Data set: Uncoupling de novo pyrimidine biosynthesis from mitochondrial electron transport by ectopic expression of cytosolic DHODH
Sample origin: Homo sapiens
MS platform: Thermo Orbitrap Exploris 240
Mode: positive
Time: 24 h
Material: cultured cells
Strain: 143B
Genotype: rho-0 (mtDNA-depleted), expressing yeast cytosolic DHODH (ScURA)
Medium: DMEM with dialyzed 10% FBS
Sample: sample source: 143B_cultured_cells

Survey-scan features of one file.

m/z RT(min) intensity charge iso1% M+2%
77.644 14.62 6.9e4 - - -
186.912 14.62 6.2e4 - - -
72.081 14.64 2.8e5 - - -
559.856 14.64 2.3e5 - - -
686.332 14.64 1.7e5 - - -
494.864 14.64 1.4e5 - - -
202.922 14.64 1.1e5 - - -
171.063 14.64 1.1e5 - - -
296.051 14.64 9.5e4 - - -
423.881 14.64 9.0e4 - - -
209.942 14.64 8.6e4 - - -
410.882 14.64 7.8e4 - - -
128.959 14.65 2.0e5 - - -
248.931 14.65 1.2e5 - - -
380.301 14.65 1.1e5 - - -
274.926 14.65 1.0e5 - - -
171.138 14.65 6.1e4 - - -
128.974 14.67 1.0e5 - - -
306.264 14.67 8.1e4 - - -
704.808 14.68 9.3e4 - - -
682.826 14.68 7.5e4 - - -
268.893 14.68 6.8e4 - - -
600.816 14.68 6.2e4 - - -
147.162 14.68 6.1e4 - - -
620.826 14.70 1.1e5 - - -
710.822 14.70 1.0e5 - - -
226.936 14.70 6.3e4 - - -
662.816 14.70 6.0e4 - - -
746.799 14.72 1.1e5 - - -
777.800 14.72 8.5e4 - - -
693.817 14.72 7.9e4 - - -
673.808 14.72 7.8e4 - - -
651.826 14.72 6.4e4 - - -
146.926 14.73 6.8e5 - - -
524.821 14.73 3.6e5 - - -
586.821 14.73 3.2e5 - - -
670.804 14.73 3.0e5 - - -
608.803 14.73 2.6e5 - - -
692.786 14.73 2.0e5 - - -
630.785 14.73 1.8e5 - - -
732.805 14.73 1.8e5 - - -
436.841 14.73 1.5e5 - - -
626.840 14.73 1.1e5 - - -
838.768 14.73 8.5e4 - - -
736.751 14.73 7.3e4 - - -
462.821 14.75 8.5e5 1 8 6
418.857 14.75 6.7e5 - - -
440.839 14.75 5.4e5 - - -
502.813 14.75 5.1e5 - - -
568.785 14.75 4.6e5 - - -
502.839 14.75 4.1e5 - - -
480.857 14.75 3.9e5 - - -
648.822 14.75 2.6e5 - - -
546.803 14.75 2.5e5 - - -
396.875 14.75 2.2e5 - - -
330.877 14.75 2.1e5 - - -
374.867 14.75 2.0e5 - - -
608.778 14.75 1.8e5 - - -
652.768 14.75 1.5e5 - - -
674.749 14.75 1.5e5 - - -
714.768 14.75 1.5e5 - - -
754.786 14.75 1.3e5 - - -
816.786 14.75 1.2e5 - - -
228.007 14.75 9.8e4 - - -
224.912 14.76 6.0e5 - - -
268.902 14.76 5.6e5 - - -
542.858 14.76 3.3e5 - - -
564.839 14.76 3.1e5 - - -
228.910 14.76 6.5e4 - - -
798.750 14.76 6.0e4 - - -
312.892 14.78 2.9e5 - - -
584.759 14.78 2.0e5 - - -
730.741 14.78 1.1e5 - - -
646.759 14.78 1.0e5 - - -
748.778 14.78 8.2e4 - - -
668.742 14.78 6.2e4 - - -
412.823 14.79 6.1e5 - - -
478.794 14.79 4.3e5 - - -
558.832 14.79 2.2e5 - - -
518.787 14.79 1.9e5 - - -
496.831 14.79 1.9e5 - - -
518.813 14.79 1.8e5 - - -
540.795 14.79 1.5e5 - - -
686.778 14.79 1.5e5 - - -
664.795 14.79 1.3e5 - - -
562.777 14.79 1.3e5 - - -
602.796 14.79 1.2e5 - - -
624.777 14.79 1.2e5 - - -
770.760 14.79 9.6e4 - - -
342.847 14.79 9.2e4 - - -
414.821 14.79 9.1e4 - - -
708.760 14.79 8.5e4 - - -
386.837 14.79 7.5e4 - - -
364.855 14.79 6.7e4 - - -
724.733 14.79 6.3e4 - - -
436.829 14.79 6.1e4 - - -
372.830 14.81 1.0e6 - - -
434.830 14.81 3.3e5 - - -
456.813 14.81 2.5e5 - - -
302.855 14.81 1.9e5 - - -
580.813 14.81 1.6e5 - - -
240.886 14.81 1.3e5 - - -
600.733 14.81 1.3e5 - - -
374.828 14.81 1.3e5 - - -
412.848 14.81 1.3e5 - - -
352.846 14.81 1.0e5 - - -
764.752 14.81 8.2e4 - - -
578.751 14.81 8.1e4 - - -
702.752 14.81 7.8e4 - - -
640.751 14.81 7.6e4 - - -
350.848 14.82 6.4e5 - - -
280.873 14.82 3.7e5 - - -
494.768 14.82 3.1e5 - - -
328.866 14.82 1.5e5 - - -
534.761 14.82 1.3e5 - - -
596.787 14.82 1.2e5 - - -
680.770 14.82 1.0e5 - - -
556.769 14.82 8.8e4 - - -
550.735 14.82 6.5e4 - - -
428.797 14.84 3.7e5 - - -
202.892 14.84 3.6e5 - - -
450.805 14.84 2.0e5 - - -
284.876 14.84 1.8e5 - - -
574.805 14.84 1.8e5 - - -
472.787 14.84 1.7e5 - - -
696.744 14.84 1.2e5 - - -
534.787 14.84 1.2e5 - - -
618.769 14.84 1.0e5 - - -
430.795 14.84 1.0e5 - - -
160.897 14.84 9.6e4 - - -
572.743 14.84 8.1e4 - - -
656.725 14.84 7.9e4 - - -
616.707 14.84 7.8e4 - - -
496.767 14.84 7.3e4 - - -
802.707 14.84 7.0e4 - - -
388.804 14.86 5.7e5 - - -
366.822 14.86 4.1e5 - - -
80.954 14.86 3.8e5 - - -
510.742 14.86 1.8e5 - - -
512.805 14.86 1.6e5 - - -
428.822 14.86 1.3e5 - - -
612.761 14.86 1.2e5 - - -
390.802 14.86 1.2e5 - - -
368.820 14.86 1.2e5 - - -
634.743 14.86 9.0e4 - - -
712.718 14.86 8.9e4 - - -
718.726 14.86 8.2e4 - - -
632.681 14.86 6.1e4 - - -
296.847 14.87 2.8e5 - - -
324.830 14.87 2.5e5 - - -
550.761 14.87 1.0e5 - - -
164.898 14.87 7.8e4 - - -
238.907 14.87 7.7e4 - - -
138.919 14.87 7.7e4 - - -
734.700 14.87 7.1e4 - - -
382.796 14.89 3.6e5 - - -
444.771 14.89 2.2e5 - - -
466.778 14.89 1.7e5 - - -
488.760 14.89 1.5e5 - - -
344.840 14.89 1.3e5 - - -
526.716 14.89 1.3e5 - - -
590.779 14.89 1.2e5 - - -
528.779 14.89 1.2e5 - - -
650.717 14.89 7.9e4 - - -
566.735 14.89 7.8e4 - - -
528.715 14.89 7.7e4 - - -
260.858 14.89 7.6e4 - - -
338.806 14.90 5.8e5 - - -
404.778 14.90 3.0e5 - - -
218.866 14.90 2.7e5 - - -
340.804 14.90 1.9e5 - - -
398.770 14.90 1.5e5 - - -
243.981 14.90 1.4e5 - - -
144.929 14.90 1.4e5 - - -
74.097 14.90 1.3e5 - - -
384.794 14.90 1.2e5 - - -
504.734 14.90 1.1e5 - - -
234.840 14.90 9.2e4 - - -
406.776 14.90 9.2e4 - - -
666.691 14.90 8.0e4 - - -
462.743 14.90 6.5e4 - - -
276.832 14.90 6.5e4 - - -
446.769 14.90 6.0e4 - - -
250.051 14.92 8.2e5 1 8 7
96.928 14.92 7.8e5 - - -
274.865 14.92 3.8e5 - - -
300.812 14.92 3.6e5 - - -
332.162 14.92 2.8e5 1 18 -
232.842 14.92 2.4e5 - - -
444.796 14.92 1.4e5 - - -
460.771 14.92 1.0e5 - - -
360.814 14.92 9.9e4 - - -
544.753 14.92 9.6e4 - - -
356.778 14.92 9.4e4 - - -
254.881 14.92 7.1e4 - - -
147.169 14.93 3.0e5 - - -
354.780 14.93 2.5e5 - - -
460.745 14.93 1.4e5 - - -
628.735 14.93 1.3e5 - - -
482.752 14.93 1.2e5 - - -
